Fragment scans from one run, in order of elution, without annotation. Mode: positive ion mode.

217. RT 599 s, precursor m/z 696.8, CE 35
560.9 | 100
582.1 | 3
582.7 | 4
602.9 | 4
678.4 | 4
679.3 | 7
680.2 | 2

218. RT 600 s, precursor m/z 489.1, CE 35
375.2 | 6
394.8 | 2
401.1 | 100
418.5 | 3
470.5 | 3
471.1 | 4

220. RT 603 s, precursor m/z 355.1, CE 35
267.0 | 100
284.8 | 14
339.0 | 5

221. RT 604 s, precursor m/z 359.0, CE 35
268.1 | 8
269.0 | 19
270.0 | 32
271.0 | 11
288.0 | 4
327.0 | 11
341.0 | 100
342.1 | 3
343.0 | 5
358.7 | 3

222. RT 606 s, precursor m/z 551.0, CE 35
289.1 | 8
305.5 | 11
307.7 | 21
322.9 | 8
325.0 | 11
357.5 | 20
389.9 | 6
391.0 | 10
401.2 | 19
414.2 | 12
436.7 | 39
437.6 | 20
456.0 | 10
457.0 | 25
458.1 | 6
460.9 | 13
462.0 | 100
462.9 | 98
472.8 | 9
475.2 | 14
477.2 | 25
483.2 | 10
507.2 | 40
528.0 | 6
531.1 | 9
532.6 | 48
533.5 | 21
541.8 | 12

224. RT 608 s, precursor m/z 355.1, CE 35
267.0 | 100
284.9 | 14
339.0 | 4

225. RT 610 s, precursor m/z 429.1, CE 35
318.9 | 7
341.0 | 100
358.2 | 8
359.0 | 3

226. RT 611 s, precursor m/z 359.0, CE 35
265.1 | 2
268.0 | 9
269.0 | 20
270.0 | 40
271.1 | 12
286.7 | 2
288.0 | 4
327.0 | 13
341.0 | 100
342.1 | 4
343.1 | 3
358.8 | 5

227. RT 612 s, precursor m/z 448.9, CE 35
158.9 | 22
234.5 | 6
262.6 | 2
280.8 | 5
300.0 | 3
313.0 | 7
333.9 | 10
335.0 | 25
342.0 | 4
343.1 | 3
344.1 | 2
345.0 | 5
347.2 | 2
353.0 | 5
355.0 | 2
403.5 | 8
406.8 | 4
430.4 | 12
431.0 | 22
432.1 | 100
433.1 | 17

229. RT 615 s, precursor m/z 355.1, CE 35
267.0 | 100
284.9 | 15
339.1 | 4

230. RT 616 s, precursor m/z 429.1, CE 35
293.0 | 2
318.9 | 4
341.0 | 100
357.8 | 3
358.6 | 9

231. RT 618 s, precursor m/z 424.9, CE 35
158.9 | 100
311.0 | 9
331.0 | 10
336.5 | 2
406.2 | 5
406.9 | 7

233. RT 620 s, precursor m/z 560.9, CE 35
159.0 | 49
287.1 | 12
311.2 | 8
334.8 | 14
335.7 | 5
350.2 | 6
406.9 | 10
424.1 | 19
424.9 | 72
429.1 | 10
441.9 | 10
445.3 | 19
445.9 | 33
447.1 | 100
466.0 | 5
467.0 | 82
484.6 | 8
491.9 | 30
504.1 | 8
517.8 | 7
524.1 | 9
530.4 | 10
531.4 | 8
533.3 | 6
537.3 | 16
542.0 | 28
543.0 | 69
561.1 | 9

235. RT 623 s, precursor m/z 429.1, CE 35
293.1 | 2
315.0 | 2
319.0 | 5
341.1 | 100
358.6 | 10

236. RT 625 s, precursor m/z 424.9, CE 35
159.0 | 100
288.2 | 4
311.0 | 6
330.9 | 15
406.5 | 8
407.3 | 8

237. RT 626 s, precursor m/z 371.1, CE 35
129.0 | 2
147.0 | 3
355.0 | 100

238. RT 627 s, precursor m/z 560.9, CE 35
159.0 | 25
277.3 | 12
319.8 | 6
335.0 | 16
386.2 | 6
407.5 | 11
415.1 | 9
424.2 | 17
424.9 | 30
428.6 | 8
445.7 | 23
446.3 | 52
447.0 | 100
447.9 | 8
464.7 | 8
467.1 | 86
477.2 | 13
493.7 | 9
501.8 | 30
503.7 | 6
517.2 | 11
522.3 | 6
524.9 | 16
528.9 | 6
539.5 | 23
541.8 | 17
542.8 | 69
543.6 | 27

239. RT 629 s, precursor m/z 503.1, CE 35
221.1 | 6
264.9 | 3
281.1 | 100
298.3 | 7
341.1 | 8
358.2 | 2
408.8 | 2
415.1 | 27
484.4 | 4

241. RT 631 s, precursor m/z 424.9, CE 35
158.9 | 100
309.8 | 4
311.0 | 9
330.8 | 15
406.3 | 8
407.1 | 7

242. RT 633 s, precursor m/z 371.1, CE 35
129.0 | 2
147.0 | 3
258.9 | 3
282.1 | 2
355.0 | 100

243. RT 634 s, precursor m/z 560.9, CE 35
159.0 | 9
269.0 | 3
382.0 | 17
399.2 | 4
407.8 | 3
425.0 | 100
426.1 | 7
434.0 | 3
445.2 | 18
446.0 | 32
447.1 | 58
463.3 | 10
466.9 | 62
469.7 | 3
471.9 | 8
475.4 | 6
500.3 | 14
507.2 | 20
514.2 | 11
515.4 | 3
519.2 | 3
520.0 | 5
525.1 | 11
528.9 | 10
542.1 | 46
542.8 | 45
543.8 | 20
551.7 | 11

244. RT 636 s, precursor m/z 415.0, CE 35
300.9 | 2
326.9 | 100
344.7 | 10
397.9 | 2
399.0 | 4

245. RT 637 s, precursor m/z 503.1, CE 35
221.1 | 6
265.0 | 3
281.1 | 100
298.6 | 8
341.1 | 11
415.1 | 27
485.2 | 3

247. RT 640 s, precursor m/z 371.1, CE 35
129.0 | 3
259.0 | 2
352.9 | 3
355.1 | 100

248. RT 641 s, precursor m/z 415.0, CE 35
327.0 | 100
344.3 | 3
345.0 | 7
397.9 | 3
399.0 | 4

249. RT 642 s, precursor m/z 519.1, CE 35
219.1 | 2
265.4 | 4
277.2 | 4
281.2 | 100
291.1 | 9
297.1 | 4
298.3 | 8
341.0 | 6
388.3 | 2
404.9 | 21
415.1 | 2
422.0 | 5
424.2 | 2
425.1 | 7
461.3 | 2
476.1 | 5
477.9 | 4
501.2 | 18
503.0 | 71

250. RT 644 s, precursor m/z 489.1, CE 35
401.0 | 100
470.4 | 2
471.2 | 7
489.0 | 2

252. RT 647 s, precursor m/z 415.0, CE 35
327.0 | 100
344.8 | 11
398.5 | 2
399.2 | 2

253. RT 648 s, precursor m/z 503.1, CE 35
221.1 | 10
265.1 | 4
281.0 | 100
298.3 | 5
299.0 | 2
327.1 | 3
341.1 | 10
415.1 | 25

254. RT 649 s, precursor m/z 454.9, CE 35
159.0 | 7
189.3 | 20
202.0 | 9
248.3 | 9
261.0 | 6
267.1 | 5
286.9 | 6
302.3 | 8
316.2 | 7
318.0 | 23
319.0 | 34
328.8 | 5
331.0 | 11
333.0 | 5
340.4 | 32
341.0 | 22
342.9 | 10
356.5 | 6
360.0 | 5
361.0 | 49
370.9 | 6
378.5 | 18
394.6 | 9
397.6 | 6
419.1 | 14
436.4 | 100
437.1 | 40
437.8 | 6

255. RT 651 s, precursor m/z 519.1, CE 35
221.1 | 7
253.1 | 2
265.1 | 5
281.1 | 100
296.9 | 2
298.5 | 3
341.1 | 3
354.9 | 3
383.1 | 6
403.9 | 4
404.9 | 9
415.2 | 7
426.1 | 2
474.4 | 7
475.2 | 3
500.2 | 2
501.1 | 16
502.0 | 11
503.0 | 47
517.5 | 2

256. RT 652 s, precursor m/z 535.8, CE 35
400.1 | 3
421.9 | 100
439.2 | 4
439.9 | 25
440.8 | 3
442.2 | 5
493.9 | 2
498.9 | 2
517.1 | 6
517.9 | 8
519.2 | 14
520.0 | 4

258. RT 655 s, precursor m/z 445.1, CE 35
331.0 | 2
341.1 | 18
426.9 | 3
429.0 | 100

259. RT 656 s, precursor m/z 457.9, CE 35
158.9 | 100
175.0 | 7
272.1 | 6
276.0 | 7
277.3 | 9
278.0 | 10
281.0 | 7
302.0 | 3
320.9 | 8
322.0 | 81
340.2 | 3
342.9 | 25
344.1 | 60
346.3 | 9
362.7 | 5
364.0 | 18
372.1 | 6
379.2 | 12
390.1 | 3
394.2 | 6
413.9 | 18
437.2 | 3
439.0 | 32
439.9 | 65
440.9 | 46
443.2 | 5
449.5 | 4
457.9 | 4

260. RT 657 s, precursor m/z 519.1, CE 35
221.1 | 8
265.1 | 6
281.1 | 100
298.5 | 8
341.1 | 6
362.3 | 3
365.2 | 2
383.1 | 6
387.1 | 2
404.8 | 14
405.7 | 2
415.2 | 6
421.7 | 4
422.6 | 5
424.9 | 8
499.9 | 3
501.0 | 27
502.0 | 14
503.1 | 46

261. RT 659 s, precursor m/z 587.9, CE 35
185.2 | 2
294.9 | 3
451.2 | 9
456.4 | 3
457.1 | 2
461.3 | 2
473.8 | 27
484.0 | 3
492.9 | 10
494.2 | 8
516.0 | 2
543.5 | 7
544.8 | 2
559.1 | 4
569.7 | 16
570.4 | 6
571.0 | 100
587.7 | 19

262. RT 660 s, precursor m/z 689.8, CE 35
410.9 | 16
461.1 | 7
515.5 | 45
571.9 | 16
574.8 | 23
575.9 | 57
576.9 | 100
597.2 | 74
630.7 | 54
656.3 | 19
671.3 | 10
672.5 | 33
673.7 | 8

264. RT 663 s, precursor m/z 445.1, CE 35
309.1 | 3
341.0 | 22
426.9 | 4
429.1 | 100

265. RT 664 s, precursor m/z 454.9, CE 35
191.9 | 3
255.0 | 5
282.3 | 4
299.0 | 8
304.9 | 13
306.3 | 6
318.2 | 8
319.0 | 20
323.1 | 5
340.1 | 14
341.0 | 54
343.1 | 7
358.0 | 22
358.7 | 7
360.9 | 33
370.3 | 5
379.1 | 14
395.7 | 6
397.4 | 5
409.4 | 5
411.2 | 10
413.1 | 5
413.9 | 20
418.7 | 44
436.2 | 53
436.9 | 100
438.1 | 22
454.6 | 28

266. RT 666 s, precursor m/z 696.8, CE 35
560.8 | 100
581.9 | 5
582.8 | 6
678.9 | 6

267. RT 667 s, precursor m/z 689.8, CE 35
405.1 | 19
409.3 | 100
432.4 | 29
546.3 | 47
554.3 | 15
555.2 | 28
556.8 | 39
561.1 | 31
572.4 | 70
573.1 | 57
575.9 | 60
580.9 | 45
594.9 | 23
595.8 | 26
596.9 | 98
604.5 | 58
611.3 | 23
628.0 | 32
631.2 | 60
645.3 | 83
666.5 | 32
667.7 | 92
672.3 | 81
673.0 | 76
674.0 | 66
679.2 | 77

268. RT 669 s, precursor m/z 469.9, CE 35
199.2 | 13
262.1 | 5
268.0 | 6
284.1 | 8
292.4 | 8
321.1 | 8
331.1 | 5
334.6 | 64
335.2 | 85
337.3 | 12
356.1 | 23
357.1 | 74
374.7 | 22
376.1 | 27
377.1 | 22
380.7 | 16
407.2 | 20
407.8 | 13
413.4 | 16
414.3 | 9
425.3 | 11
427.2 | 13
429.5 | 11
434.6 | 15
442.1 | 19
452.2 | 80
452.9 | 100
453.7 | 13

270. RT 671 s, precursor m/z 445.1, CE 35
331.1 | 2
341.1 | 21
427.1 | 6
429.0 | 100

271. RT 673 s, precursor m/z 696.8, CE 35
560.9 | 100
582.8 | 4
602.8 | 4
678.8 | 5

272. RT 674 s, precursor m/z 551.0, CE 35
305.8 | 28
311.4 | 8
319.3 | 24
322.0 | 36
322.8 | 27
341.0 | 8
405.4 | 21
413.2 | 14
415.2 | 28
436.4 | 71
437.1 | 66
439.5 | 13
442.8 | 9
454.2 | 31
456.5 | 50
457.4 | 20
461.0 | 21
462.0 | 54
463.1 | 70
472.9 | 10
509.7 | 32
513.3 | 8
527.1 | 15
532.6 | 100
533.4 | 49
534.0 | 17
534.8 | 17
551.0 | 8

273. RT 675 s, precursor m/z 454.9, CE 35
159.2 | 4
206.8 | 9
233.0 | 10
289.2 | 6
295.0 | 6
299.0 | 11
306.9 | 6
310.0 | 10
317.7 | 9
319.1 | 31
323.0 | 7
325.2 | 5
337.0 | 6
341.0 | 48
343.0 | 6
360.2 | 18
360.9 | 38
405.9 | 9
410.6 | 7
414.3 | 5
419.1 | 9
423.6 | 7
435.3 | 13
436.4 | 44
437.0 | 100
446.3 | 9
452.8 | 7
454.7 | 9

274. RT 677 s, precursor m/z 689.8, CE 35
373.2 | 9
432.0 | 12
432.8 | 5
456.2 | 4
461.0 | 10
483.0 | 7
503.1 | 20
537.7 | 5
543.5 | 7
554.4 | 7
557.4 | 3
562.4 | 6
563.6 | 7
572.4 | 9
575.9 | 70
576.6 | 10
577.3 | 7
585.2 | 5
589.6 | 5
595.9 | 4
596.9 | 100
599.2 | 7
613.2 | 9
630.6 | 5
649.2 | 9
657.2 | 5
671.7 | 8
672.9 | 61

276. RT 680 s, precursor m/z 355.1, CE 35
267.0 | 100
284.9 | 14
339.1 | 4

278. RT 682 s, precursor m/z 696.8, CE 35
404.4 | 2
560.8 | 100
582.5 | 6
583.2 | 2
600.8 | 2
678.5 | 4

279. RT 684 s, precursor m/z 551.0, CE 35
212.4 | 10
305.9 | 10
321.7 | 10
322.6 | 20
324.4 | 8
342.0 | 8
390.0 | 8
414.0 | 13
415.0 | 42
419.4 | 9
436.0 | 12
437.0 | 80
456.8 | 61
460.9 | 23
462.2 | 100
463.2 | 37
465.2 | 9
475.8 | 14
486.5 | 9
506.5 | 29
509.4 | 11
514.8 | 9
531.3 | 40
532.4 | 60
533.3 | 65
534.2 | 18
542.2 | 13
550.6 | 13

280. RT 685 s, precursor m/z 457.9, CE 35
158.9 | 100
191.0 | 7
213.3 | 5
299.9 | 7
303.3 | 3
316.0 | 2
320.2 | 5
321.6 | 16
322.2 | 6
329.1 | 3
343.2 | 31
343.9 | 71
359.3 | 3
360.5 | 4
362.1 | 7
363.3 | 7
364.0 | 13
379.2 | 4
393.3 | 2
399.5 | 3
411.8 | 8
413.4 | 10
414.2 | 6
422.8 | 3
439.8 | 54
441.0 | 45
446.6 | 3
449.1 | 8

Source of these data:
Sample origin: Homo sapiens
MS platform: Thermo LTQ XL
Treatment: exercise on treadmill
Method: gel loaded with 2ug_Protein
Fraction: gel slice D
Material: sweat
Sample: chromatography: Reversed phase; Easy-Spray PepMap 50µm x 150µm, 100Å, 2µm
Title: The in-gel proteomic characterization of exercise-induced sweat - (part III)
